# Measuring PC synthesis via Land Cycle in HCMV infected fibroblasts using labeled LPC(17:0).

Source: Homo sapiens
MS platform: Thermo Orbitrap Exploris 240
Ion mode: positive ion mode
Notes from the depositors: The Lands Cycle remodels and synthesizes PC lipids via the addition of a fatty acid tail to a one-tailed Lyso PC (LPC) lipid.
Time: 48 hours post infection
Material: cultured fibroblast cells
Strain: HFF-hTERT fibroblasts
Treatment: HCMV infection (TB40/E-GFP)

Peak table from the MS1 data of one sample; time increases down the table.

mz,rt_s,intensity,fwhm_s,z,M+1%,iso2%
796.5238,434,6.7e5,8,-,-,-
772.5746,434,5.5e5,12,-,-,-
872.5373,434,5.2e5,11,-,-,-
299.0616,434,5.2e5,4,-,-,-
849.5404,434,4.4e5,13,-,-,-
865.5274,434,4.3e5,13,-,-,-
281.0510,434,3.3e5,4,-,-,-
698.5107,434,3.3e5,6,-,-,-
857.5078,434,3.0e5,9,-,-,-
828.5145,434,2.7e5,8,-,-,-
674.5112,435,5.9e5,10,-,-,-
502.4100,435,2.7e5,12,-,-,-
1624.0731,435,2.6e5,8,-,-,-
838.5085,435,2.6e5,10,-,-,-
772.5142,435,2.3e5,7,-,-,-
826.5573,435,1.8e5,6,-,-,-
750.5838,436,5.3e5,5,-,-,-
728.6029,436,4.2e5,4,-,-,-
821.5279,436,2.6e5,7,-,-,-
863.5590,436,2.1e5,8,-,-,-
1251.8300,436,6.2e5,3,1,60,31
868.6409,436,4.5e5,14,-,-,-
715.5459,436,4.4e5,11,-,-,-
1073.3076,436,4.0e5,5,-,-,-
891.6779,436,3.9e5,14,1,61,-
1345.8332,436,2.9e5,4,1,68,-
381.1672,436,2.1e5,12,-,-,-
1605.1013,436,1.5e5,6,-,-,-
848.5373,437,7.2e5,13,-,-,-
736.5265,437,6.7e5,10,1,52,-
1128.7364,437,5.1e5,6,1,66,-
734.6144,437,5.0e5,7,-,-,-
906.6184,437,4.6e5,5,-,-,-
359.2045,437,2.6e5,14,-,-,-
489.2246,437,2.5e5,114,-,-,-
1581.1149,437,2.4e5,7,-,-,-
517.4467,437,1.5e5,4,-,-,-
556.5295,438,3.4e5,4,-,-,-
484.4147,438,3.0e5,5,-,-,-
856.5043,438,2.9e5,12,-,-,-
675.5146,438,2.5e5,7,-,-,-
341.2685,438,1.4e5,7,-,-,-
498.3919,439,4.2e5,7,-,-,-
898.5529,439,4.2e5,6,1,72,-
572.4883,439,3.7e5,7,-,-,-
802.5350,439,2.9e5,6,-,-,-
483.2714,439,2.3e5,16,-,-,-
437.2727,439,2.0e5,31,-,-,-
1103.8661,440,6.3e5,4,1,63,-
502.2926,440,5.2e5,8,-,-,-
692.5222,440,4.6e5,4,-,-,-
541.4460,440,4.1e5,7,-,-,-
869.6446,440,2.4e5,6,-,-,-
882.5992,440,2.1e5,10,-,-,-
450.3578,440,1.3e5,6,-,-,-
917.6099,440,4.2e5,3,-,-,-
760.2182,440,3.4e5,16,-,-,-
1538.0757,440,3.3e5,6,-,-,-
862.5553,440,3.0e5,15,-,-,-
757.6017,440,2.6e5,6,-,-,-
712.5251,440,1.5e5,6,-,-,-
939.5915,441,6.1e5,6,-,-,-
471.4042,441,5.9e5,4,-,-,-
679.5975,441,5.8e5,6,1,51,-
657.5813,441,4.5e5,5,-,-,-
829.5773,441,3.5e5,14,-,-,-
686.1997,441,3.0e5,21,-,-,-
466.2586,441,2.8e5,25,-,-,-
488.4310,441,2.6e5,3,-,-,-
786.4826,441,2.5e5,4,-,-,-
776.5187,442,2.6e5,4,-,-,-
413.3777,443,4.7e5,3,-,-,-
664.6391,443,4.7e5,4,-,-,-
656.5821,443,3.9e5,14,-,-,-
597.5924,443,3.7e5,3,-,-,-
602.4713,443,3.6e5,4,-,-,-
1536.0605,443,3.1e5,5,1,84,-
582.5563,444,6.9e5,5,1,58,-
828.5739,444,6.2e5,17,-,-,-
762.4834,444,5.7e5,5,1,50,-
778.5732,444,5.4e5,11,-,-,-
490.4979,444,4.9e5,4,-,-,-
1514.0782,444,4.2e5,3,1,101,-
637.6236,444,4.2e5,4,-,-,-
578.5310,444,4.0e5,4,-,-,-
377.2150,444,2.0e5,11,-,-,-
1470.0296,444,7.3e5,3,1,67,64
583.5082,444,7.1e5,5,1,46,-
1490.9068,444,6.3e5,4,1,122,-
1458.0886,444,3.9e5,5,1,88,-
1486.9548,444,3.5e5,3,-,-,-
651.6199,444,3.0e5,3,-,-,-
837.6086,445,5.4e5,6,-,-,-
740.5572,445,5.4e5,18,1,54,-
857.5844,445,3.8e5,8,-,-,-
1493.0763,445,3.4e5,5,-,-,-
524.4073,445,2.6e5,6,-,-,-
722.5264,446,7.4e5,4,1,55,-
607.3906,446,4.8e5,4,-,-,-
1508.1013,446,3.9e5,7,1,80,-
